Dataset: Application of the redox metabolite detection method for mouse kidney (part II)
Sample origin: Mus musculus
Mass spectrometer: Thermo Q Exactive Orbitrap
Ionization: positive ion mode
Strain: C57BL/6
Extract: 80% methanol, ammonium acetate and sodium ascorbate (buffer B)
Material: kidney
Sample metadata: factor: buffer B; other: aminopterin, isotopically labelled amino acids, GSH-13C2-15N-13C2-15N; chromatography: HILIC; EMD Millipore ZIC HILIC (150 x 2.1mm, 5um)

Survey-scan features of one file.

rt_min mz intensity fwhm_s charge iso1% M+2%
6.24 102.055 3.0e5 12 - - -
6.24 174.113 2.5e5 15 - - -
6.24 353.121 1.9e5 7 - - -
6.26 161.092 2.9e5 13 - - -
6.26 163.133 2.5e5 101 - - -
6.28 243.053 7.0e5 15 - - -
6.28 172.060 5.2e5 24 - - -
6.28 359.144 4.0e5 19 - - -
6.28 331.002 3.1e5 157 - - -
6.28 867.189 3.0e5 18 - - -
6.28 421.335 2.5e5 99 - - -
6.28 201.030 2.5e5 13 - - -
6.28 325.143 1.9e5 7 - - -
6.28 760.585 1.5e5 73 - - -
6.28 374.063 1.2e5 10 - - -
6.31 189.039 7.4e5 16 - - -
6.31 387.176 5.6e5 16 - - -
6.31 406.208 3.7e5 19 1 35 -
6.31 286.139 3.6e5 15 - - -
6.31 792.590 2.5e5 71 - - -
6.31 361.040 2.5e5 13 - - -
6.31 249.146 2.2e5 12 - - -
6.31 72.081 2.0e5 12 - - -
6.31 85.028 1.8e5 9 - - -
6.31 114.055 1.8e5 9 - - -
6.31 129.066 1.7e5 15 - - -
6.31 259.111 1.7e5 12 - - -
6.31 369.428 1.6e5 48 - - -
6.31 415.266 1.3e5 9 - - -
6.31 181.044 1.3e5 13 - - -
6.33 318.191 2.1e5 9 - - -
6.33 158.096 2.0e5 96 - - -
6.33 222.043 1.8e5 12 - - -
6.33 163.075 1.7e5 88 - - -
6.33 146.060 1.4e5 6 - - -
6.33 152.071 1.3e5 19 - - -
6.33 290.123 1.3e5 9 - - -
6.33 371.315 1.1e5 13 - - -
6.33 235.913 9.8e4 30 - - -
6.36 316.175 7.2e5 18 - - -
